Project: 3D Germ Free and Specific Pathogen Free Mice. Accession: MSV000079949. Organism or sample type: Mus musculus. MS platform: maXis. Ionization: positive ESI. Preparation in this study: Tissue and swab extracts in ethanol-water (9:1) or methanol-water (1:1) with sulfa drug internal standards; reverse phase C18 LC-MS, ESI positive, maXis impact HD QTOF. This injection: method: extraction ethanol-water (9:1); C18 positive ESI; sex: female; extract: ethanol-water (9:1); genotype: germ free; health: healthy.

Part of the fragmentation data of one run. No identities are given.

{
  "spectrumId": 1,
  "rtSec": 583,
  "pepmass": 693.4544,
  "ions": [[87.042, 7], [108.087, 7], [126.102, 6], [146.104, 8], [148.982, 6], [162.913, 6], [196.871, 6], [197.075, 7], [211.102, 6], [227.124, 13], [232.121, 9], [236.127, 6], [239.243, 7], [266.248, 6], [273.146, 6], [309.273, 6], [311.307, 7], [330.242, 6], [344.772, 7], [367.311, 7], [368.799, 7], [371.162, 6], [398.934, 7], [436.207, 6], [437.207, 13], [439.234, 6], [505.345, 13], [506.360, 8], [528.307, 8], [603.906, 6], [633.582, 7], [688.528, 6], [691.392, 8], [691.409, 6], [691.541, 8], [693.456, 100]]
}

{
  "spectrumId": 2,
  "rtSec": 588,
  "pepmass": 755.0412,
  "ions": [[115.072, 12], [117.089, 39], [175.132, 18], [176.059, 13], [177.113, 12], [184.073, 100], [186.122, 36], [215.145, 38], [216.923, 13], [219.151, 12], [233.177, 15], [233.206, 14], [234.176, 17], [244.159, 31], [273.188, 28], [280.172, 12], [289.931, 15], [302.208, 21], [302.710, 19], [302.863, 18], [432.792, 12], [445.317, 14], [488.332, 16], [505.051, 15], [529.893, 14], [573.337, 14], [584.990, 13], [586.881, 14], [589.234, 18], [594.956, 29], [595.421, 15], [612.642, 13], [622.398, 13], [657.521, 14], [751.687, 13], [753.430, 16]]
}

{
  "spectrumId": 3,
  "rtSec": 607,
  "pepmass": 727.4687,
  "ions": [[87.041, 29], [90.936, 12], [99.078, 12], [103.071, 13], [117.090, 18], [157.099, 16], [186.119, 32], [200.119, 34], [203.125, 46], [208.918, 12], [214.136, 14], [222.972, 11], [229.138, 15], [236.848, 12], [243.158, 15], [258.159, 13], [258.891, 13], [261.169, 22], [262.183, 12], [284.812, 16], [284.906, 13], [287.182, 14], [316.201, 13], [320.210, 15], [361.275, 12], [443.213, 11], [513.727, 11], [532.834, 11], [556.906, 14], [561.027, 11], [573.379, 12], [647.402, 13], [685.430, 96], [686.437, 24], [687.433, 15], [727.467, 100]]
}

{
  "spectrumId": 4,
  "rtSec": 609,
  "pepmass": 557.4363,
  "ions": [[80.950, 10], [162.918, 12], [184.887, 10], [184.922, 11], [199.771, 6], [212.047, 8], [241.873, 7], [248.772, 7], [251.155, 10], [256.264, 7], [265.162, 8], [275.958, 9], [283.267, 9], [284.819, 8], [286.838, 6], [290.818, 8], [314.185, 7], [331.134, 8], [338.986, 6], [340.786, 8], [359.128, 6], [373.267, 7], [392.366, 7], [418.792, 12], [439.280, 9], [442.380, 7], [469.759, 8], [500.944, 6], [502.191, 9], [513.412, 7], [514.963, 7], [515.316, 9], [515.527, 8], [555.307, 13], [555.372, 8], [557.441, 100]]
}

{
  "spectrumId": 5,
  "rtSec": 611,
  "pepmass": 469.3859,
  "ions": [[133.101, 8], [159.112, 9], [178.110, 8], [179.103, 12], [184.899, 10], [239.142, 12], [296.901, 8], [301.157, 8], [366.368, 8], [386.159, 9], [390.409, 12], [415.011, 6], [425.308, 11], [427.306, 8], [430.332, 7], [467.230, 5], [467.342, 6], [467.377, 8], [467.420, 8], [469.387, 100]]
}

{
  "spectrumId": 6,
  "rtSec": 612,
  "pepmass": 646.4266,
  "ions": [[87.044, 12], [108.087, 19], [135.104, 14], [157.127, 17], [162.905, 15], [186.120, 16], [206.137, 22], [233.183, 12], [235.162, 31], [250.262, 11], [264.180, 19], [265.134, 15], [282.309, 13], [308.888, 17], [322.225, 11], [324.148, 12], [331.249, 17], [336.868, 12], [380.919, 12], [413.274, 15], [420.773, 11], [428.898, 15], [429.287, 13], [445.813, 14], [457.770, 12], [457.978, 12], [502.353, 13], [502.870, 14], [507.302, 13], [527.353, 33], [530.805, 20], [531.075, 14], [625.622, 13], [643.534, 12], [644.462, 11], [646.420, 100]]
}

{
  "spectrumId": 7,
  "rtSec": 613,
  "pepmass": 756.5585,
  "ions": [[87.045, 9], [132.103, 7], [175.135, 8], [184.073, 51], [186.079, 8], [190.901, 9], [200.131, 10], [232.873, 7], [252.967, 7], [265.027, 8], [284.814, 10], [302.825, 10], [342.767, 8], [346.790, 8], [347.139, 7], [366.749, 8], [372.174, 9], [394.824, 7], [417.927, 7], [422.720, 6], [424.864, 6], [449.071, 9], [529.057, 7], [546.625, 7], [552.501, 9], [568.436, 7], [584.178, 7], [616.605, 10], [628.563, 9], [634.633, 7], [686.448, 7], [698.958, 7], [707.497, 9], [736.122, 7], [750.745, 8], [756.559, 100]]
}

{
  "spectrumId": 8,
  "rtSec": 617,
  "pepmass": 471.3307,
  "ions": [[80.948, 8], [151.147, 11], [160.081, 10], [169.085, 6], [184.888, 10], [187.993, 9], [213.012, 7], [257.103, 6], [284.822, 4], [299.276, 7], [305.248, 8], [354.795, 5], [366.371, 9], [380.193, 8], [411.329, 6], [425.278, 4], [427.269, 5], [466.774, 5], [467.690, 6], [469.307, 6], [469.387, 19], [469.428, 6], [471.329, 100]]
}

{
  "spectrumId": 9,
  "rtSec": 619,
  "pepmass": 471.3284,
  "ions": [[123.115, 15], [129.050, 9], [138.054, 10], [147.115, 12], [162.904, 5], [162.994, 13], [169.023, 10], [176.067, 9], [182.895, 9], [184.885, 15], [189.070, 14], [211.110, 10], [218.924, 10], [262.930, 10], [285.823, 13], [304.970, 8], [339.213, 12], [415.358, 9], [425.351, 6], [441.240, 11], [444.981, 11], [449.222, 8], [468.454, 6], [469.383, 21], [469.445, 11], [471.329, 100]]
}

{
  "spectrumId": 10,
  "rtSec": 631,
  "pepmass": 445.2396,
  "ions": [[67.035, 8], [90.980, 12], [107.965, 10], [112.051, 13], [134.992, 18], [162.907, 10], [181.114, 11], [183.064, 11], [184.887, 21], [233.227, 10], [264.120, 12], [285.130, 10], [298.138, 13], [341.189, 29], [342.188, 22], [360.033, 14], [388.191, 10], [399.229, 40], [400.239, 27], [401.287, 10], [403.311, 14], [403.452, 6], [406.761, 7], [425.297, 12], [442.342, 8], [443.240, 11], [443.258, 8], [443.330, 30], [445.240, 100]]
}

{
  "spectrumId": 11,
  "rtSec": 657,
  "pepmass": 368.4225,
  "ions": [[95.084, 11], [109.102, 5], [111.114, 11], [132.988, 6], [175.037, 10], [250.005, 5], [270.130, 11], [299.216, 5], [324.321, 29], [325.326, 9], [326.322, 8], [329.002, 10], [349.316, 13], [355.749, 5], [357.130, 7], [365.993, 5], [368.421, 100]]
}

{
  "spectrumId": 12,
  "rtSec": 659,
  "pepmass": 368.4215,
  "ions": [[107.084, 8], [125.092, 10], [126.969, 8], [127.970, 9], [147.916, 10], [156.183, 7], [162.050, 14], [166.163, 9], [184.165, 10], [185.896, 8], [198.855, 11], [201.006, 9], [214.790, 8], [233.017, 12], [234.875, 11], [237.208, 7], [241.032, 10], [250.109, 9], [252.873, 12], [271.917, 10], [309.264, 10], [324.324, 24], [325.326, 13], [349.321, 9], [368.422, 100]]
}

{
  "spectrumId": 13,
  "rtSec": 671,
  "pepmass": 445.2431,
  "ions": [[140.956, 6], [149.039, 8], [150.033, 9], [158.969, 11], [159.996, 6], [170.046, 7], [181.964, 9], [184.884, 12], [186.997, 7], [189.216, 7], [228.132, 8], [301.182, 8], [301.209, 10], [330.387, 8], [341.194, 10], [350.969, 7], [353.240, 10], [357.200, 8], [361.156, 10], [362.385, 16], [375.153, 12], [385.172, 8], [399.240, 12], [399.973, 5], [400.245, 14], [400.370, 9], [402.342, 7], [404.278, 7], [405.166, 9], [437.962, 6], [442.354, 10], [443.288, 18], [443.336, 13], [443.391, 6], [445.245, 100]]
}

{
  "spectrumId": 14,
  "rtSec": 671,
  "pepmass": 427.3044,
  "ions": [[115.133, 10], [119.084, 10], [120.001, 6], [134.015, 10], [136.007, 7], [149.136, 8], [158.972, 9], [159.993, 8], [165.090, 8], [176.071, 8], [184.889, 7], [186.894, 6], [204.225, 7], [213.161, 6], [226.969, 8], [244.018, 9], [244.854, 12], [245.166, 11], [268.993, 6], [284.156, 7], [311.224, 11], [312.934, 7], [327.230, 8], [344.987, 11], [345.978, 8], [358.245, 7], [359.179, 8], [371.178, 8], [375.042, 8], [384.349, 8], [385.211, 8], [385.242, 7], [386.984, 7], [425.295, 7], [425.350, 9], [427.305, 100]]
}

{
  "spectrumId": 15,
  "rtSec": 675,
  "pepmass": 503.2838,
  "ions": [[101.073, 16], [148.048, 6], [166.095, 12], [176.067, 9], [184.890, 13], [184.993, 7], [195.944, 9], [197.003, 12], [211.035, 7], [230.042, 8], [252.869, 6], [264.965, 6], [272.972, 8], [280.954, 6], [320.867, 7], [329.192, 9], [333.200, 9], [334.977, 8], [339.159, 8], [342.201, 9], [351.225, 6], [353.789, 11], [365.121, 8], [365.935, 7], [393.222, 11], [399.228, 9], [415.230, 13], [437.198, 8], [437.258, 6], [443.336, 9], [457.226, 10], [457.281, 13], [459.200, 8], [501.222, 8], [501.364, 12], [503.284, 100]]
}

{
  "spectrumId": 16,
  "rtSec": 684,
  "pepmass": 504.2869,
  "ions": [[91.023, 23], [134.015, 33], [138.905, 47], [140.065, 41], [146.001, 40], [160.036, 36], [168.034, 36], [170.017, 29], [176.073, 22], [184.893, 40], [186.882, 37], [196.874, 41], [226.944, 32], [232.897, 35], [248.209, 39], [285.128, 23], [320.261, 29], [321.148, 39], [323.889, 21], [336.991, 36], [339.162, 31], [344.034, 40], [371.154, 29], [377.234, 31], [390.074, 26], [435.534, 31], [447.030, 29], [457.275, 100], [459.303, 23], [484.986, 31], [501.337, 22], [501.430, 22], [502.343, 23], [502.374, 28], [502.434, 48], [504.290, 82]]
}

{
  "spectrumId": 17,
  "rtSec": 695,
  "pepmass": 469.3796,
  "ions": [[93.902, 60], [120.097, 38], [129.914, 48], [134.020, 47], [135.003, 89], [158.020, 39], [161.011, 46], [169.013, 45], [170.962, 30], [176.062, 39], [184.999, 48], [213.114, 46], [216.924, 35], [230.214, 51], [233.161, 21], [236.100, 54], [287.181, 52], [293.033, 39], [296.902, 35], [301.181, 48], [333.019, 39], [343.220, 57], [345.205, 33], [355.159, 50], [385.008, 29], [413.199, 43], [423.289, 26], [426.317, 27], [465.981, 30], [467.359, 46], [467.540, 36], [469.378, 100]]
}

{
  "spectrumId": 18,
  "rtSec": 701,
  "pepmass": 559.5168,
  "ions": [[90.977, 9], [93.068, 11], [105.040, 13], [120.991, 13], [134.017, 11], [158.959, 11], [202.984, 9], [211.049, 9], [231.065, 13], [233.176, 15], [254.986, 11], [264.295, 12], [270.978, 9], [282.278, 11], [283.080, 14], [284.818, 13], [320.955, 14], [323.052, 10], [335.230, 16], [399.279, 10], [421.233, 11], [423.856, 9], [424.921, 9], [447.950, 14], [457.296, 10], [463.246, 9], [474.952, 12], [492.262, 12], [497.214, 11], [499.051, 9], [515.316, 14], [516.331, 13], [516.841, 10], [517.306, 10], [557.508, 13], [559.516, 100]]
}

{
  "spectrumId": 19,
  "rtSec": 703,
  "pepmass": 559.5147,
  "ions": [[82.928, 23], [107.967, 16], [135.002, 20], [162.051, 13], [163.057, 22], [166.943, 20], [176.072, 13], [200.947, 21], [216.928, 37], [218.923, 21], [226.952, 25], [264.273, 20], [264.311, 14], [266.974, 15], [284.815, 13], [286.058, 15], [294.982, 21], [313.090, 13], [343.226, 19], [387.776, 14], [389.159, 13], [395.032, 15], [407.198, 13], [422.510, 14], [424.807, 14], [499.770, 14], [504.965, 13], [511.454, 15], [511.585, 18], [515.317, 15], [516.325, 16], [517.344, 18], [548.004, 16], [557.032, 16], [557.355, 14], [559.514, 100]]
}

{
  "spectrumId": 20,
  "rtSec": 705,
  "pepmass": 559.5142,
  "ions": [[87.993, 14], [90.974, 16], [120.986, 18], [134.017, 14], [158.959, 13], [191.029, 13], [192.030, 13], [196.873, 11], [210.039, 18], [216.921, 11], [218.932, 12], [229.107, 12], [252.972, 11], [273.144, 11], [281.293, 12], [285.818, 13], [286.810, 12], [297.132, 15], [326.882, 11], [334.931, 13], [342.769, 11], [357.190, 13], [371.003, 17], [433.978, 11], [472.424, 14], [489.216, 12], [493.337, 11], [501.472, 11], [506.940, 12], [515.329, 44], [516.338, 15], [516.803, 12], [521.364, 11], [557.086, 14], [557.471, 19], [559.514, 100]]
}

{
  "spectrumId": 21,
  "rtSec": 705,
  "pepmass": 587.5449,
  "ions": [[90.971, 18], [132.985, 12], [158.965, 16], [167.141, 16], [168.890, 11], [176.066, 12], [181.952, 16], [184.884, 10], [216.027, 10], [216.927, 14], [226.877, 15], [226.950, 24], [254.105, 15], [261.214, 11], [317.916, 11], [321.139, 14], [339.157, 14], [340.172, 15], [367.935, 17], [385.188, 15], [388.872, 13], [415.936, 11], [417.218, 13], [418.982, 11], [421.231, 21], [435.043, 11], [438.287, 12], [445.310, 11], [448.795, 12], [486.324, 16], [517.386, 11], [518.965, 13], [583.306, 11], [585.447, 11], [585.510, 13], [587.549, 100]]
}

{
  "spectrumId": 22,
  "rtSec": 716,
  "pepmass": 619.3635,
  "ions": [[90.976, 11], [106.949, 14], [156.092, 18], [156.945, 12], [158.961, 10], [160.038, 13], [162.020, 13], [162.041, 10], [162.993, 12], [176.062, 11], [184.884, 16], [186.130, 11], [194.025, 12], [234.023, 11], [277.111, 12], [280.877, 9], [286.068, 9], [312.155, 10], [312.995, 11], [313.984, 10], [314.016, 10], [369.405, 14], [374.985, 12], [412.127, 10], [454.931, 10], [465.318, 14], [474.284, 12], [479.237, 14], [483.380, 11], [559.342, 11], [573.363, 15], [594.901, 17], [615.575, 16], [616.579, 10], [617.581, 9], [619.362, 100]]
}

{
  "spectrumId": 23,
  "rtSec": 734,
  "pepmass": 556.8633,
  "ions": [[90.980, 48], [107.963, 67], [131.045, 52], [132.982, 45], [157.122, 45], [158.969, 48], [177.111, 47], [206.894, 97], [216.920, 100], [219.020, 48], [225.074, 64], [226.948, 65], [232.122, 45], [244.006, 56], [252.879, 62], [265.267, 58], [274.910, 54], [285.989, 54], [286.995, 51], [302.816, 68], [305.937, 53], [317.852, 50], [319.043, 50], [327.201, 57], [366.784, 53], [421.235, 48], [422.235, 52], [436.977, 63], [442.282, 46], [449.793, 65], [489.407, 45], [499.382, 50], [538.344, 49], [553.356, 68], [553.854, 64], [554.430, 63]]
}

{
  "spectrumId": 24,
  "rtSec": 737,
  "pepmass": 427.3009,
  "ions": [[90.979, 10], [134.020, 11], [135.000, 12], [158.966, 10], [176.067, 13], [184.886, 11], [184.979, 7], [210.040, 12], [220.956, 9], [226.954, 23], [238.089, 9], [240.136, 9], [259.099, 8], [262.943, 9], [272.056, 8], [284.973, 7], [286.916, 10], [297.247, 12], [303.074, 7], [312.044, 8], [315.152, 10], [315.332, 11], [315.880, 8], [340.999, 9], [347.987, 11], [357.141, 9], [358.975, 9], [371.166, 8], [383.289, 8], [385.186, 9], [385.237, 9], [387.179, 8], [424.377, 11], [425.098, 7], [425.286, 10], [427.303, 100]]
}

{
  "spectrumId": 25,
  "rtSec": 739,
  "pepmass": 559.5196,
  "ions": [[80.944, 19], [90.975, 19], [103.013, 21], [118.974, 22], [135.081, 19], [148.986, 15], [158.962, 15], [160.032, 22], [176.068, 20], [177.070, 15], [184.886, 21], [190.973, 16], [206.890, 16], [207.019, 18], [219.108, 15], [220.954, 16], [226.961, 27], [238.950, 15], [242.850, 21], [244.942, 18], [259.129, 21], [263.167, 20], [277.210, 17], [289.141, 16], [308.900, 14], [317.169, 15], [353.805, 16], [362.995, 15], [389.088, 26], [392.176, 17], [432.402, 16], [501.206, 16], [513.362, 17], [515.322, 41], [517.378, 19], [559.517, 100]]
}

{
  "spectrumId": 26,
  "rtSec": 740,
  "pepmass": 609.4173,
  "ions": [[107.966, 12], [134.022, 15], [149.041, 8], [175.136, 10], [175.928, 10], [198.863, 10], [202.991, 13], [216.951, 8], [224.952, 9], [226.951, 16], [242.279, 8], [273.048, 11], [289.043, 8], [299.301, 8], [305.874, 11], [371.160, 8], [383.026, 8], [406.363, 9], [407.032, 9], [408.944, 9], [410.945, 8], [414.907, 12], [424.960, 8], [441.004, 10], [441.263, 10], [447.814, 9], [483.864, 8], [498.264, 8], [515.385, 8], [553.316, 8], [573.520, 11], [589.405, 9], [607.328, 10], [607.465, 8], [607.573, 8], [609.415, 100]]
}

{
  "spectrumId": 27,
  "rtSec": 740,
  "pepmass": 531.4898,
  "ions": [[90.976, 24], [98.922, 10], [104.006, 11], [107.968, 10], [134.022, 14], [142.967, 13], [148.981, 12], [158.962, 37], [158.980, 10], [176.065, 15], [200.959, 19], [202.994, 11], [205.004, 12], [218.914, 10], [226.951, 23], [232.216, 11], [250.942, 11], [276.141, 11], [291.223, 11], [307.824, 11], [313.025, 14], [313.177, 10], [317.242, 10], [322.872, 13], [325.162, 17], [327.223, 10], [334.807, 19], [336.799, 15], [348.990, 13], [396.997, 10], [422.865, 11], [425.243, 10], [429.319, 10], [529.331, 17], [529.813, 12], [531.487, 100]]
}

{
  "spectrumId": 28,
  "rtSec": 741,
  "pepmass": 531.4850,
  "ions": [[80.941, 8], [90.978, 8], [104.012, 8], [134.015, 9], [149.004, 10], [158.962, 42], [160.031, 10], [176.065, 20], [188.882, 13], [199.033, 11], [200.866, 11], [210.086, 9], [212.021, 12], [226.952, 20], [228.922, 10], [278.902, 10], [306.827, 8], [307.812, 8], [316.802, 11], [316.923, 8], [335.803, 8], [336.809, 11], [342.065, 9], [361.786, 8], [379.810, 10], [395.832, 8], [410.782, 8], [423.297, 8], [424.811, 8], [429.363, 11], [466.023, 12], [467.045, 10], [471.424, 11], [516.426, 10], [529.394, 10], [531.487, 100]]
}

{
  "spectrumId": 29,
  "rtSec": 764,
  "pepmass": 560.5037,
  "ions": [[87.046, 16], [90.976, 11], [115.972, 11], [120.983, 13], [131.004, 9], [138.955, 13], [158.959, 10], [158.987, 11], [159.915, 12], [176.068, 11], [189.011, 11], [216.930, 9], [218.917, 12], [219.252, 11], [226.953, 9], [241.102, 10], [264.274, 14], [288.154, 11], [290.935, 10], [310.880, 9], [319.232, 14], [326.892, 13], [336.930, 13], [372.973, 9], [381.867, 9], [408.244, 11], [468.220, 13], [493.355, 11], [511.282, 9], [515.317, 32], [533.470, 14], [541.466, 9], [547.780, 9], [557.471, 16], [560.511, 100]]
}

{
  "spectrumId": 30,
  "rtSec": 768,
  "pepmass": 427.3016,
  "ions": [[90.977, 11], [104.997, 17], [134.997, 12], [140.901, 7], [158.966, 6], [162.994, 10], [184.890, 7], [217.125, 9], [221.030, 11], [226.948, 12], [233.103, 10], [238.193, 10], [245.109, 10], [248.876, 11], [286.115, 8], [289.065, 8], [291.992, 11], [296.035, 6], [310.318, 10], [317.170, 10], [357.158, 12], [357.199, 8], [359.151, 9], [359.219, 12], [371.164, 9], [383.113, 8], [383.269, 9], [384.247, 7], [392.024, 13], [424.483, 9], [425.294, 13], [425.348, 9], [427.300, 100]]
}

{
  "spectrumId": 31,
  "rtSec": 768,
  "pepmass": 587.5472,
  "ions": [[82.944, 9], [109.042, 11], [132.986, 13], [149.012, 10], [158.013, 14], [158.960, 11], [176.062, 13], [183.116, 12], [184.890, 13], [213.000, 10], [216.922, 41], [226.952, 23], [228.880, 11], [233.109, 11], [242.279, 12], [268.947, 10], [280.944, 9], [314.873, 13], [316.077, 10], [317.985, 10], [326.894, 14], [333.167, 9], [338.343, 10], [343.905, 13], [349.249, 13], [363.072, 11], [363.239, 11], [365.197, 12], [366.885, 9], [395.017, 14], [418.952, 13], [432.019, 12], [547.029, 9], [557.343, 10], [585.513, 14], [587.548, 100]]
}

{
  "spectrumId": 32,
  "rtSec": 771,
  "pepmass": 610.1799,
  "ions": [[149.044, 32], [176.066, 17], [216.922, 15], [219.068, 11], [221.082, 37], [222.090, 14], [225.044, 16], [239.097, 28], [240.090, 16], [241.095, 11], [248.995, 11], [267.003, 17], [270.982, 11], [281.053, 13], [283.031, 20], [285.006, 21], [285.063, 15], [286.006, 15], [299.059, 30], [299.106, 12], [301.057, 11], [304.979, 14], [326.351, 11], [344.968, 17], [355.069, 100], [356.066, 48], [357.068, 24], [373.079, 12], [379.901, 13], [399.000, 11], [400.981, 28], [401.987, 23], [415.035, 21], [416.034, 17], [418.990, 14], [419.988, 15]]
}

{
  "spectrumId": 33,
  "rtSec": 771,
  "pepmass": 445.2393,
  "ions": [[82.944, 13], [90.979, 11], [91.922, 13], [98.981, 14], [107.965, 13], [117.958, 11], [123.035, 13], [146.111, 17], [149.018, 10], [176.040, 12], [176.064, 23], [182.957, 14], [184.887, 9], [184.976, 12], [193.225, 10], [195.026, 13], [213.000, 10], [229.147, 10], [233.923, 11], [239.086, 11], [299.161, 11], [312.039, 10], [317.173, 9], [318.988, 9], [341.192, 21], [371.245, 9], [386.137, 10], [399.226, 41], [401.239, 10], [401.303, 13], [402.985, 12], [443.266, 12], [443.298, 11], [443.330, 32], [443.375, 13], [445.239, 100]]
}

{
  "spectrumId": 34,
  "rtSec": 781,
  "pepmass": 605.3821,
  "ions": [[143.016, 12], [217.029, 10], [270.975, 13], [281.067, 10], [285.329, 10], [331.145, 17], [355.068, 11], [416.266, 9], [434.987, 5], [507.198, 10], [509.183, 5], [529.810, 5], [537.152, 5], [537.341, 5], [537.398, 93], [538.393, 41], [539.402, 14], [540.396, 8], [546.406, 6], [556.404, 8], [574.822, 6], [578.689, 7], [591.523, 5], [600.384, 9], [602.187, 10], [602.373, 11], [602.465, 11], [603.407, 100], [603.525, 7]]
}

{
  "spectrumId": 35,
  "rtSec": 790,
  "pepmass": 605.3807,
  "ions": [[94.062, 7], [140.069, 10], [158.959, 12], [176.141, 13], [200.913, 8], [200.950, 18], [200.978, 8], [208.932, 12], [223.245, 7], [226.949, 12], [264.846, 8], [270.010, 7], [276.929, 9], [298.028, 9], [333.090, 8], [336.925, 8], [342.770, 11], [344.937, 8], [344.985, 7], [347.193, 8], [347.774, 10], [364.979, 9], [467.194, 9], [487.303, 7], [513.844, 6], [536.110, 7], [537.390, 100], [537.466, 13], [538.397, 20], [538.454, 8], [538.584, 10], [539.013, 7], [540.824, 7], [573.344, 9], [603.407, 32], [603.486, 10]]
}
